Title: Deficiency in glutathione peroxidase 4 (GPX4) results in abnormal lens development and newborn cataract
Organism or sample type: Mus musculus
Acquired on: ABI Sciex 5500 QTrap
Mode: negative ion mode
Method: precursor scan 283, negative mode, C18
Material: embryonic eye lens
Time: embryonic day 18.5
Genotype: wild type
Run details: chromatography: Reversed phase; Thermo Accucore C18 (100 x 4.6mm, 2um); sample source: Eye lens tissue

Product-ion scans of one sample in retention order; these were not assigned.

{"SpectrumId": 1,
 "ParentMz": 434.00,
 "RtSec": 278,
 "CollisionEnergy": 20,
 "peak_mz": [115.050, 135.000, 147.025, 155.964, 172.145, 173.124, 185.038, 214.115, 215.140, 242.000, 305.087, 309.956, 311.087, 324.050, 330.016, 331.908, 333.939, 345.921, 347.959, 350.100, 353.979, 365.960, 373.937, 390.279, 393.993, 405.862, 413.909, 415.700],
 "int": [10, 7, 9, 10, 60, 94, 9, 86, 100, 13, 6, 10, 13, 7, 36, 8, 13, 8, 7, 14, 7, 7, 56, 8, 20, 12, 21, 13]}

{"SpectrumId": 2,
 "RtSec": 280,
 "peak_mz": [467.500, 476.400, 489.826, 525.211],
 "int": [8, 24, 36, 100]}

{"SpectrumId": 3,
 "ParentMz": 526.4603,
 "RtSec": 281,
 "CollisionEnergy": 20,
 "peak_mz": [285.219, 298.991, 304.980, 306.962, 311.103, 319.135, 325.150, 329.017, 329.280, 331.046, 339.100, 353.091, 362.950, 374.997, 377.850, 382.919, 390.905, 398.968, 406.900, 418.894, 422.860, 438.850, 445.900, 446.985, 466.925, 486.950, 506.896, 508.761],
 "int": [63, 27, 28, 22, 43, 27, 48, 24, 33, 27, 27, 46, 30, 36, 31, 51, 24, 31, 42, 37, 25, 30, 27, 67, 67, 100, 67, 52]}

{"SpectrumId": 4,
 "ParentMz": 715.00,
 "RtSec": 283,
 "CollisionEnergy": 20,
 "peak_mz": [328.920, 369.062, 378.956, 428.998, 446.953, 464.915, 467.002, 470.879, 473.155, 473.387, 480.883, 484.969, 486.942, 488.877, 490.927, 504.971, 510.938, 528.887, 530.858, 550.886, 594.897, 614.937, 629.000, 634.875, 654.887, 674.873, 694.813, 694.998],
 "int": [29, 28, 25, 28, 34, 39, 50, 65, 100, 27, 48, 34, 26, 33, 51, 29, 39, 38, 35, 62, 34, 55, 29, 58, 61, 72, 35, 38]}

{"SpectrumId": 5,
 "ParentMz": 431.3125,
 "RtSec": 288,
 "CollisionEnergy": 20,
 "peak_mz": [218.982, 221.061, 235.131, 247.040, 263.093, 267.021, 286.974, 298.926, 302.989, 305.044, 306.966, 307.950, 311.013, 321.021, 322.967, 325.124, 326.995, 330.977, 343.001, 346.974, 348.983, 350.943, 364.938, 370.944, 390.947, 410.913, 412.719, 413.782],
 "int": [10, 10, 11, 16, 12, 26, 14, 11, 37, 11, 83, 10, 29, 10, 20, 10, 40, 40, 27, 29, 13, 50, 10, 58, 100, 63, 11, 18]}

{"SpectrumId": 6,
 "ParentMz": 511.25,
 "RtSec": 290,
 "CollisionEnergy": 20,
 "peak_mz": [170.992, 221.158, 283.259, 300.996, 303.050, 306.985, 318.956, 327.102, 335.039, 337.077, 338.900, 342.992, 346.958, 348.997, 366.987, 372.986, 384.956, 386.973, 390.954, 406.927, 430.950, 446.994, 449.200, 450.889, 466.831, 470.890, 490.908, 492.886],
 "int": [22, 19, 28, 28, 25, 19, 67, 42, 22, 24, 21, 27, 33, 28, 44, 29, 37, 23, 34, 24, 39, 22, 28, 100, 22, 58, 64, 53]}

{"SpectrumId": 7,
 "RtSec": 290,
 "peak_mz": [418.091, 489.435, 662.714],
 "int": [6, 100, 4]}

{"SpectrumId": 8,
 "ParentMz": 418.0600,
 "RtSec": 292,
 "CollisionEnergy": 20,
 "peak_mz": [172.083, 180.993, 209.150, 245.015, 269.996, 274.042, 309.971, 316.046, 317.989, 321.911, 334.013, 338.020, 357.938, 358.127, 372.155, 377.961, 397.969, 399.891],
 "int": [6, 77, 5, 15, 7, 5, 9, 18, 9, 6, 12, 12, 8, 8, 100, 19, 12, 5]}

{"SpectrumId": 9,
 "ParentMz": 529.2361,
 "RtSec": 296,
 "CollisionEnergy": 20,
 "peak_mz": [154.993, 300.939, 304.970, 313.050, 318.957, 321.090, 325.000, 332.279, 332.956, 342.993, 344.934, 349.036, 362.976, 364.967, 368.925, 380.920, 382.958, 384.950, 388.967, 405.065, 408.932, 428.902, 448.864, 460.900, 467.155, 468.916, 488.884, 508.931],
 "int": [56, 41, 30, 28, 28, 30, 100, 43, 38, 27, 99, 32, 30, 56, 34, 31, 34, 68, 28, 34, 39, 47, 52, 40, 41, 66, 52, 91]}

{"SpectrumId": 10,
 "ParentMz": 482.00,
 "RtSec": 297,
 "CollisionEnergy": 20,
 "peak_mz": [153.050, 204.995, 225.015, 244.966, 255.202, 256.202, 256.725, 257.256, 297.994, 301.944, 309.156, 309.340, 317.983, 331.950, 338.000, 342.000, 355.883, 357.955, 377.942, 382.125, 398.075, 401.927, 413.719, 419.075, 421.944, 435.880, 441.950, 461.953],
 "int": [7, 100, 59, 6, 8, 35, 10, 15, 13, 7, 22, 11, 9, 9, 20, 7, 8, 22, 11, 23, 9, 27, 18, 7, 35, 8, 23, 27]}

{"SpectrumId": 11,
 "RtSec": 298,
 "peak_mz": [408.000, 430.714, 489.286, 508.714],
 "int": [44, 17, 100, 17]}

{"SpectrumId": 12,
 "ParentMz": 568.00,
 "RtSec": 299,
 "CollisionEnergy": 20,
 "peak_mz": [270.938, 281.234, 282.231, 283.261, 304.104, 306.070, 331.057, 340.029, 343.956, 364.007, 374.100, 388.071, 394.989, 399.909, 402.015, 403.934, 424.004, 427.888, 439.864, 447.892, 461.954, 467.866, 487.917, 506.256, 507.940, 508.251, 527.929, 547.932],
 "int": [8, 71, 100, 80, 9, 10, 19, 8, 8, 8, 10, 7, 11, 8, 14, 14, 11, 11, 13, 7, 13, 8, 10, 8, 8, 41, 14, 25]}

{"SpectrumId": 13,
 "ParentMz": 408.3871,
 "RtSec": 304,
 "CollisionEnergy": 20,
 "peak_mz": [128.994, 151.050, 191.062, 229.000, 238.044, 255.026, 256.946, 262.993, 266.970, 276.910, 294.909, 301.050, 304.958, 307.954, 308.945, 312.915, 322.890, 323.355, 324.942, 327.964, 329.099, 341.021, 344.977, 347.963, 348.948, 368.037, 368.948, 388.930],
 "int": [26, 35, 18, 23, 34, 18, 19, 19, 17, 26, 41, 33, 100, 28, 54, 55, 25, 18, 28, 26, 76, 52, 38, 32, 43, 24, 92, 94]}

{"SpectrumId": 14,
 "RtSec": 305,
 "peak_mz": [426.750, 569.286],
 "int": [100, 38]}

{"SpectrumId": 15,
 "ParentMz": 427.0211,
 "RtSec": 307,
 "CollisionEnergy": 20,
 "peak_mz": [113.093, 223.022, 242.995, 263.013, 270.989, 281.209, 283.010, 298.979, 300.925, 302.990, 305.022, 307.006, 310.960, 316.997, 319.002, 322.989, 327.038, 338.967, 341.186, 342.960, 344.959, 346.972, 358.983, 362.950, 366.974, 386.964, 406.909, 408.900],
 "int": [8, 9, 15, 9, 11, 11, 17, 12, 15, 21, 11, 20, 8, 11, 22, 32, 14, 12, 9, 27, 14, 54, 13, 14, 76, 100, 85, 21]}

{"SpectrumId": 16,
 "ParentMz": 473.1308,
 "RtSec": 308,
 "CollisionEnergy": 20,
 "peak_mz": [172.110, 173.106, 267.112, 299.202, 328.973, 348.946, 452.909],
 "int": [4, 11, 100, 36, 5, 5, 7]}

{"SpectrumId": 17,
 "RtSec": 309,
 "peak_mz": [428.600, 480.692, 489.091],
 "int": [100, 78, 44]}

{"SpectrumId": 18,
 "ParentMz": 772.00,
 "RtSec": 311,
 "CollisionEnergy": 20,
 "peak_mz": [172.105, 299.025, 299.277, 347.000, 354.000, 355.050, 356.938, 369.100, 374.930, 378.121, 395.913, 412.868, 443.913, 454.930, 466.035, 472.919, 478.179, 498.100, 523.900, 547.855, 564.750, 567.867, 572.850, 596.062, 605.907, 687.800, 731.852, 753.963],
 "int": [100, 20, 46, 17, 35, 12, 15, 15, 19, 21, 36, 17, 15, 15, 14, 15, 24, 17, 27, 17, 23, 15, 15, 15, 17, 20, 54, 15]}

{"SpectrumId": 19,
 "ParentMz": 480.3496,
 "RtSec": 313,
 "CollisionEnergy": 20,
 "peak_mz": [172.200, 255.232, 281.212, 282.255, 283.216, 283.717, 299.237, 300.214, 300.719, 311.144, 356.917, 399.971, 416.834, 419.950, 441.016, 459.925, 460.904],
 "int": [5, 63, 29, 37, 61, 5, 78, 100, 4, 4, 4, 6, 7, 4, 9, 5, 7]}

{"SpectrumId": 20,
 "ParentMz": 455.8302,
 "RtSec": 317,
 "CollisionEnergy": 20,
 "peak_mz": [165.020, 172.136, 181.030, 215.070, 233.986, 243.070, 255.000, 282.976, 284.280, 287.030, 296.068, 311.961, 324.030, 325.971, 332.150, 336.021, 338.895, 341.977, 348.058, 349.917, 355.972, 371.050, 375.895, 391.930, 415.923, 427.987, 436.000, 437.750],
 "int": [16, 27, 13, 13, 53, 16, 18, 100, 36, 27, 11, 47, 16, 22, 18, 20, 16, 20, 24, 27, 51, 20, 71, 56, 20, 33, 20, 87]}

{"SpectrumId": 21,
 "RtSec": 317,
 "peak_mz": [489.425],
 "int": [100]}

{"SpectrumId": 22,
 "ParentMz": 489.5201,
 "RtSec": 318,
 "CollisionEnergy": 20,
 "peak_mz": [283.098],
 "int": [100]}

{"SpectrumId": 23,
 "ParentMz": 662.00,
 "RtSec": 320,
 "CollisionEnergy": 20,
 "peak_mz": [283.099, 489.228, 601.875],
 "int": [100, 6, 5]}

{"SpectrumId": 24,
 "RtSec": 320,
 "peak_mz": [489.510, 748.000],
 "int": [100, 4]}

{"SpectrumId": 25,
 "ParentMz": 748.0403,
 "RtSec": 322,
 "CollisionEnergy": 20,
 "peak_mz": [305.103, 310.987, 316.900, 338.962, 350.057, 389.959, 391.059, 419.962, 455.915, 458.079, 459.939, 470.938, 473.027, 480.900, 501.871, 515.946, 523.938, 525.825, 543.928, 579.931, 581.856, 583.832, 598.825, 627.938, 667.896, 687.892, 727.859, 729.987],
 "int": [29, 41, 58, 30, 58, 34, 45, 55, 47, 30, 60, 44, 38, 29, 42, 49, 38, 33, 56, 47, 38, 30, 32, 38, 89, 47, 100, 29]}

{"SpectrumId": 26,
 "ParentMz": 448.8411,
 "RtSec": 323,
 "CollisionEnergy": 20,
 "peak_mz": [273.006, 281.093, 299.012, 303.052, 304.992, 306.961, 309.009, 316.943, 321.004, 323.011, 324.958, 328.975, 330.967, 334.940, 341.087, 342.941, 344.937, 348.927, 361.004, 364.983, 368.951, 384.950, 388.989, 403.105, 408.920, 412.722, 428.897, 430.918],
 "int": [14, 19, 15, 18, 59, 15, 26, 44, 20, 22, 33, 14, 29, 47, 18, 25, 66, 63, 25, 31, 83, 23, 76, 17, 56, 86, 100, 38]}

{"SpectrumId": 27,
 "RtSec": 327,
 "peak_mz": [405.286, 630.400],
 "int": [50, 100]}

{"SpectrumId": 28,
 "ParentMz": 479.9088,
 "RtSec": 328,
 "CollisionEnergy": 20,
 "peak_mz": [223.063, 255.220, 265.116, 283.250, 308.006, 316.081, 316.317, 331.942, 333.945, 335.981, 351.961, 352.050, 353.972, 356.031, 359.920, 377.894, 379.931, 399.939, 419.955, 436.450, 439.902, 443.813, 459.922, 461.803],
 "int": [4, 18, 8, 100, 6, 8, 4, 5, 5, 9, 4, 4, 7, 4, 7, 5, 5, 9, 11, 5, 7, 4, 17, 7]}

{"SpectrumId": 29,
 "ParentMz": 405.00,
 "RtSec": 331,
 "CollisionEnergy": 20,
 "peak_mz": [172.125, 180.950, 186.111, 241.061, 248.900, 254.967, 256.996, 260.989, 280.961, 298.965, 300.997, 303.000, 305.027, 311.000, 315.013, 316.986, 318.964, 321.050, 325.031, 327.032, 338.996, 341.072, 344.940, 356.923, 359.021, 364.990, 384.942, 387.120],
 "int": [46, 13, 45, 15, 10, 15, 9, 24, 27, 27, 58, 10, 31, 10, 10, 29, 25, 27, 36, 13, 9, 9, 100, 11, 18, 86, 74, 28]}

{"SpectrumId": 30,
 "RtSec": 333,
 "peak_mz": [525.714, 531.500, 560.000],
 "int": [33, 11, 100]}

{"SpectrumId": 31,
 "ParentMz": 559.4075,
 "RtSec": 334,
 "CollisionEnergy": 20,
 "peak_mz": [322.960, 328.927, 330.986, 334.956, 348.961, 353.012, 354.989, 356.941, 358.993, 364.970, 366.997, 369.053, 372.941, 374.956, 378.974, 395.009, 410.918, 414.932, 418.927, 434.940, 438.866, 454.901, 458.924, 478.912, 498.912, 518.910, 538.893, 539.838],
 "int": [65, 59, 54, 71, 46, 49, 69, 57, 51, 53, 48, 51, 50, 79, 43, 71, 41, 49, 56, 65, 76, 61, 80, 78, 65, 76, 100, 41]}

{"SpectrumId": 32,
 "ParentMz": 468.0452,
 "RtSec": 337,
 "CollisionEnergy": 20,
 "peak_mz": [169.071, 170.975, 172.173, 187.036, 194.086, 203.960, 231.018, 269.961, 295.325, 300.111, 316.891, 324.050, 338.030, 343.976, 348.254, 353.803, 358.025, 359.960, 367.973, 379.986, 381.871, 383.909, 399.845, 404.021, 408.063, 427.910, 447.902, 449.938],
 "int": [37, 16, 77, 22, 29, 16, 100, 18, 18, 33, 20, 52, 28, 47, 20, 26, 47, 22, 42, 40, 27, 46, 25, 25, 36, 70, 100, 20]}

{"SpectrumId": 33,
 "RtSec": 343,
 "peak_mz": [421.000, 432.125, 480.280, 490.000],
 "int": [7, 5, 100, 8]}

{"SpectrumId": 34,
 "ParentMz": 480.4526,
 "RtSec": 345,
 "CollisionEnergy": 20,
 "peak_mz": [283.248],
 "int": [100]}

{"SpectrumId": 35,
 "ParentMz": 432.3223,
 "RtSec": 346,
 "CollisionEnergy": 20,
 "peak_mz": [153.094, 155.000, 172.111, 175.001, 194.993, 198.986, 218.997, 224.002, 233.000, 259.033, 261.250, 303.175, 303.956, 306.942, 308.998, 329.021, 332.004, 336.975, 346.956, 351.947, 371.947, 372.947, 391.916, 392.964, 411.900, 412.092, 412.982, 414.757],
 "int": [15, 16, 29, 100, 24, 18, 11, 6, 9, 20, 6, 7, 12, 6, 14, 17, 15, 7, 10, 11, 28, 11, 33, 18, 15, 7, 13, 28]}

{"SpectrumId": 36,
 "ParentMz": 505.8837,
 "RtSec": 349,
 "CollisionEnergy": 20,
 "peak_mz": [187.004, 207.030, 209.017, 211.016, 228.989, 230.999, 284.314, 302.020, 309.269, 322.014, 332.052, 332.963, 339.875, 341.950, 361.932, 365.993, 376.945, 379.937, 381.908, 385.940, 399.927, 401.905, 425.888, 437.783, 445.912, 465.908, 469.674, 485.939],
 "int": [22, 19, 29, 16, 18, 27, 20, 31, 100, 15, 19, 30, 31, 69, 52, 18, 16, 22, 39, 26, 25, 24, 22, 19, 50, 52, 15, 68]}

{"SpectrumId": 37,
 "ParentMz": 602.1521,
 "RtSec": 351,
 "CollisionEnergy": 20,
 "peak_mz": [305.065, 328.950, 334.136, 341.930, 345.030, 349.983, 354.062, 357.850, 369.958, 376.975, 377.898, 397.925, 413.994, 417.876, 428.895, 435.950, 439.844, 447.918, 457.894, 475.945, 495.875, 501.880, 519.900, 521.881, 541.944, 553.950, 561.884, 581.883],
 "int": [75, 60, 27, 22, 27, 31, 53, 33, 24, 22, 100, 36, 49, 56, 55, 33, 36, 25, 53, 27, 44, 25, 49, 40, 49, 24, 60, 60]}

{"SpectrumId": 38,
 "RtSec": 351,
 "peak_mz": [458.000, 480.471],
 "int": [18, 100]}

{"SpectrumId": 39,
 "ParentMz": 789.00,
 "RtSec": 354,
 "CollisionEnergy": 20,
 "peak_mz": [363.006, 392.975, 407.941, 412.932, 416.920, 419.153, 420.154, 430.950, 437.125, 438.161, 452.975, 456.929, 468.875, 475.850, 479.985, 480.913, 494.915, 502.883, 520.872, 544.846, 554.900, 624.842, 648.857, 684.850, 702.413, 728.886, 748.950, 768.880],
 "int": [46, 52, 46, 78, 39, 100, 57, 46, 91, 72, 63, 43, 50, 65, 70, 72, 65, 76, 48, 76, 48, 57, 61, 74, 76, 85, 59, 78]}

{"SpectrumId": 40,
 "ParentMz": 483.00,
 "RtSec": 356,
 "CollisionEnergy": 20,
 "peak_mz": [299.027, 308.981, 311.005, 316.957, 318.987, 323.084, 327.019, 330.896, 337.004, 338.990, 345.000, 354.906, 355.100, 356.926, 357.152, 358.954, 362.975, 374.969, 376.981, 378.939, 382.884, 394.978, 402.892, 418.900, 422.965, 442.891, 462.888, 464.905],
 "int": [69, 12, 27, 19, 72, 23, 14, 16, 17, 82, 13, 16, 20, 15, 22, 37, 14, 13, 55, 57, 29, 25, 33, 20, 56, 56, 100, 25]}

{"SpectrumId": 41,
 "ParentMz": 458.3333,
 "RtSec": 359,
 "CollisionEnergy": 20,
 "peak_mz": [113.088, 172.133, 201.067, 211.196, 285.204, 310.983, 313.944, 314.968, 332.990, 333.993, 334.959, 337.941, 351.086, 352.945, 354.926, 357.990, 373.947, 374.913, 377.921, 378.861, 397.923, 398.903, 412.749, 417.882, 418.933, 437.895, 438.932, 458.329],
 "int": [20, 29, 20, 50, 24, 30, 27, 77, 19, 33, 20, 29, 28, 22, 43, 37, 19, 41, 18, 24, 56, 100, 79, 33, 32, 51, 55, 36]}

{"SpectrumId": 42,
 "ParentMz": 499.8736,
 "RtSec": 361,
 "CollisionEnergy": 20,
 "peak_mz": [220.900, 241.025, 242.951, 262.997, 308.100, 310.941, 314.080, 324.020, 326.932, 328.045, 334.050, 334.995, 339.925, 343.950, 348.038, 355.980, 371.886, 376.047, 395.959, 399.962, 413.800, 419.850, 436.020, 439.948, 455.930, 459.985, 479.978, 481.822],
 "int": [16, 27, 100, 19, 13, 13, 14, 12, 26, 17, 14, 14, 27, 11, 11, 12, 12, 27, 20, 16, 23, 15, 32, 50, 13, 24, 34, 19]}

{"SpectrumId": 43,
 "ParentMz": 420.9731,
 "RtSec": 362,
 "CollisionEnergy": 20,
 "peak_mz": [137.004, 147.043, 249.062, 254.980, 256.962, 268.992, 283.238, 294.950, 296.974, 300.952, 312.957, 314.910, 316.952, 317.217, 320.993, 333.001, 334.958, 336.953, 340.970, 352.842, 354.993, 356.878, 360.959, 374.760, 375.000, 380.933, 400.908, 402.919],
 "int": [14, 9, 18, 17, 12, 9, 47, 16, 32, 29, 34, 21, 56, 18, 26, 36, 17, 26, 100, 67, 22, 21, 53, 23, 16, 54, 69, 16]}

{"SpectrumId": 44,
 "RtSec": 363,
 "peak_mz": [420.882, 427.182, 480.174, 498.429],
 "int": [30, 65, 100, 48]}

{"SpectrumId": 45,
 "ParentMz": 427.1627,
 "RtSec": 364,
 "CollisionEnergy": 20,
 "peak_mz": [109.032, 239.000, 243.034, 254.989, 258.997, 261.000, 282.982, 294.923, 298.966, 300.995, 302.997, 305.007, 307.016, 316.890, 318.988, 320.981, 323.004, 326.962, 330.960, 336.956, 338.939, 340.972, 342.963, 346.945, 358.940, 366.965, 386.941, 406.925],
 "int": [12, 24, 13, 16, 11, 11, 23, 12, 15, 23, 37, 20, 47, 16, 25, 11, 36, 39, 11, 18, 23, 36, 61, 58, 13, 84, 100, 100]}

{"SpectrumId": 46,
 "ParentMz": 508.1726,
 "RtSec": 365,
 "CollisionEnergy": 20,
 "peak_mz": [188.932, 209.070, 211.050, 231.045, 249.150, 251.000, 283.275, 299.971, 304.028, 305.025, 306.910, 317.986, 334.130, 335.995, 343.975, 352.000, 363.950, 379.864, 387.987, 402.013, 403.950, 423.913, 427.929, 448.071, 467.904, 487.895, 490.091, 490.716],
 "int": [8, 11, 10, 11, 19, 16, 32, 16, 10, 25, 13, 10, 10, 11, 29, 16, 38, 14, 13, 13, 27, 11, 22, 32, 63, 51, 19, 100]}

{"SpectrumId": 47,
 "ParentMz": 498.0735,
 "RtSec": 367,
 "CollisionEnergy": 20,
 "peak_mz": [119.162, 221.021, 301.954, 307.097, 308.067, 314.007, 325.217, 332.800, 334.097, 335.954, 353.940, 354.187, 357.956, 360.050, 369.225, 371.947, 373.948, 377.936, 393.919, 397.984, 399.927, 411.900, 417.952, 434.018, 437.937, 452.340, 457.964, 477.929],
 "int": [9, 9, 8, 9, 14, 18, 100, 10, 7, 8, 18, 11, 11, 10, 48, 13, 26, 13, 11, 15, 12, 11, 21, 11, 32, 11, 30, 25]}

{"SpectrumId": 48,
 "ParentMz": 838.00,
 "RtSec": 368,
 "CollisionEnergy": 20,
 "peak_mz": [331.310, 370.970, 384.850, 416.337, 435.908, 440.950, 474.967, 480.900, 482.979, 484.892, 486.850, 517.917, 518.900, 521.960, 525.930, 527.870, 529.000, 567.888, 594.022, 611.833, 625.807, 632.000, 647.950, 649.836, 657.875, 671.979, 713.943, 757.850],
 "int": [100, 29, 29, 38, 33, 67, 33, 29, 24, 24, 29, 29, 43, 24, 29, 29, 21, 36, 33, 33, 29, 29, 64, 29, 57, 24, 29, 57]}

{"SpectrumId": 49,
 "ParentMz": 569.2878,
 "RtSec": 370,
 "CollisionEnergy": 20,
 "peak_mz": [284.263, 310.973, 318.938, 321.035, 339.010, 340.930, 343.100, 344.940, 352.915, 359.000, 364.892, 384.904, 385.105, 402.893, 404.967, 408.974, 424.943, 428.940, 444.917, 448.871, 462.953, 464.884, 468.876, 488.984, 508.864, 509.245, 528.856, 548.897],
 "int": [67, 21, 22, 32, 36, 23, 34, 58, 25, 25, 62, 22, 35, 35, 100, 31, 44, 24, 26, 27, 25, 22, 40, 43, 52, 28, 67, 56]}

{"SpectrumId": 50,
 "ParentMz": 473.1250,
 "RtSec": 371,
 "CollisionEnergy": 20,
 "peak_mz": [284.263, 301.050, 303.053, 304.997, 307.005, 309.008, 319.010, 321.075, 324.950, 328.994, 340.950, 346.986, 348.971, 352.990, 364.919, 366.950, 368.943, 372.949, 383.007, 384.958, 388.948, 392.895, 394.950, 412.920, 432.964, 445.150, 452.951, 454.750],
 "int": [38, 21, 15, 22, 12, 35, 18, 15, 19, 100, 11, 12, 61, 18, 23, 18, 39, 50, 9, 19, 25, 56, 16, 51, 55, 11, 50, 9]}

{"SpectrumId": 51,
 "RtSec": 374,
 "peak_mz": [430.500, 480.580],
 "int": [21, 100]}
